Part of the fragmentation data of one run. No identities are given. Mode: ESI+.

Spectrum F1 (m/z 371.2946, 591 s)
{"peaks": [[89.0592,165],[133.0855,120],[135.1162,94],[215.1784,131],[235.1685,123],[261.1840,160],[275.1993,99],[289.2156,85],[339.2673,125],[371.2963,1000]]}

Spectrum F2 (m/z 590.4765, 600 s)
{"peaks": [[124.0061,13],[334.2397,78],[348.2502,239],[349.2529,24],[352.2508,41],[362.2677,26],[366.2667,10],[590.4738,1000]]}

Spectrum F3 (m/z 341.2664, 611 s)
{"peaks": [[340.3932,130],[341.1917,6],[341.2654,1000],[341.3390,5],[341.3945,46]]}

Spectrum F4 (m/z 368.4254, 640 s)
{"peaks": [[368.4241,1000],[368.4581,18],[368.5071,10]]}

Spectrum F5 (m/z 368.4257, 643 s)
{"peaks": [[368.4242,1000],[368.4594,14],[368.4911,13],[368.5074,11]]}

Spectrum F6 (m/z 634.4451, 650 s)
{"peaks": [[227.2002,165],[255.2312,1000],[283.2623,830],[634.4359,89]]}

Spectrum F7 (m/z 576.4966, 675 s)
{"peaks": [[270.2420,1000],[271.2453,238],[298.2733,191],[299.2767,51],[576.4940,205]]}

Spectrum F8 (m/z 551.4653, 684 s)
{"peaks": [[550.6262,108],[551.3099,6],[551.4619,1000],[551.5285,13],[551.6235,84]]}

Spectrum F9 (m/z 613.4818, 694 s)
{"peaks": [[227.2009,7],[255.2313,101],[256.2345,48],[283.2626,104],[284.2658,84],[285.2694,22],[329.2102,7],[487.3364,12],[613.4777,1000]]}

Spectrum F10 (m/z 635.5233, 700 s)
{"peaks": [[283.2628,76],[284.2654,7],[307.2610,7],[309.2779,63],[339.2495,205],[340.2530,42],[341.2656,11],[635.5198,1000]]}

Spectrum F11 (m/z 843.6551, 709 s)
{"peaks": [[100.1154,8],[216.2290,8],[224.2380,8],[273.2372,8],[393.3971,8],[611.1264,8],[644.7083,9],[815.0555,8],[822.5645,11],[843.6501,1000]]}

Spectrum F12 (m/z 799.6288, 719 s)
{"peaks": [[88.9573,25],[210.2036,5],[335.9641,8],[426.9359,5],[799.6238,1000]]}

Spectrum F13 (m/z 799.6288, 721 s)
{"peaks": [[88.9577,27],[89.0687,8],[337.1253,6],[374.1102,5],[385.7629,5],[459.8182,5],[469.9414,6],[637.4665,5],[750.9296,6],[799.6230,1000]]}

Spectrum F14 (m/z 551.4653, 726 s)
{"peaks": [[534.5235,9],[551.4623,1000]]}

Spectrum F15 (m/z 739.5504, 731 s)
{"peaks": [[82.0599,22],[86.9274,11],[128.0717,7],[155.0537,12],[311.2931,39],[335.2539,36],[336.2594,10],[427.2795,38],[428.2874,14],[739.5455,1000]]}

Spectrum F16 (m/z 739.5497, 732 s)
{"peaks": [[82.0598,9],[120.9659,11],[164.0078,12],[203.0511,7],[311.2924,32],[335.2538,29],[427.2806,41],[428.2847,11],[492.8088,5],[739.5452,1000]]}

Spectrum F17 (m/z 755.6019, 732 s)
{"peaks": [[83.9555,48],[84.0660,31],[755.5971,1000]]}

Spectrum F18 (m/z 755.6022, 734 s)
{"peaks": [[83.9546,47],[84.0660,32],[755.5984,1000]]}

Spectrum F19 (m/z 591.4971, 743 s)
{"peaks": [[281.2939,9],[282.2774,7],[295.2235,145],[296.2271,17],[309.3257,9],[310.3080,19],[327.3366,18],[336.3252,16],[353.3522,23],[591.4940,1000]]}

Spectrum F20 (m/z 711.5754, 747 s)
{"peaks": [[79.0624,43],[79.0670,11],[120.9656,7],[164.0079,7],[311.2940,5],[711.5720,1000]]}

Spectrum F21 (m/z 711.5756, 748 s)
{"peaks": [[79.0626,47],[79.0673,8],[164.0078,8],[711.5725,1000]]}

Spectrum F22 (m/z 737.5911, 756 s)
{"peaks": [[81.9534,44],[236.1487,77],[456.3666,35],[472.3618,50],[474.3766,156],[475.3799,57],[498.3763,81],[499.3770,32],[500.3931,66],[737.5903,1000]]}

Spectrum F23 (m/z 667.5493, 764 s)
{"peaks": [[283.2621,727],[284.2654,143],[311.2933,1000],[312.2967,393],[313.2995,54],[667.5456,681]]}

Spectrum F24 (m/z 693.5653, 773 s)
{"peaks": [[66.9039,6],[77.0617,47],[173.9392,5],[252.1489,5],[283.2642,5],[309.2777,84],[311.2936,162],[337.3080,5],[339.3250,89],[693.5619,1000]]}

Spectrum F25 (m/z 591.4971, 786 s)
{"peaks": [[281.2933,11],[305.2439,11],[309.2393,110],[309.3247,12],[310.2431,16],[310.3103,5],[591.4940,1000]]}

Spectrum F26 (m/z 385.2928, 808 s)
{"peaks": [[384.1353,11],[385.1437,345],[385.2912,1000],[385.3305,10],[385.3527,16],[385.3806,12]]}

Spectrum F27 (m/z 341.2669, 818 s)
{"peaks": [[340.0851,15],[340.3923,17],[341.0926,217],[341.1580,10],[341.1857,9],[341.2649,1000],[341.2992,17],[341.3163,20],[341.3398,13],[341.3866,9]]}

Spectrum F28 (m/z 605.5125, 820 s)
{"peaks": [[605.4351,36],[605.5097,1000],[605.6559,7],[605.6846,8]]}

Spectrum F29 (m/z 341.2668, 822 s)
{"peaks": [[340.0849,12],[340.3919,18],[341.0931,164],[341.1887,10],[341.1987,8],[341.2332,49],[341.2653,1000],[341.2959,10],[341.3395,8],[341.3882,9]]}

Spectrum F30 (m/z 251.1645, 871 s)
{"peaks": [[89.0591,384],[133.0852,164],[177.1267,152],[191.1060,191],[191.1418,152],[195.1003,168],[219.1373,209],[233.1161,132],[233.1521,209],[251.1610,1000]]}

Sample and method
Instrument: LTQ Orbitrap Elite
Run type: pooled QC
Title: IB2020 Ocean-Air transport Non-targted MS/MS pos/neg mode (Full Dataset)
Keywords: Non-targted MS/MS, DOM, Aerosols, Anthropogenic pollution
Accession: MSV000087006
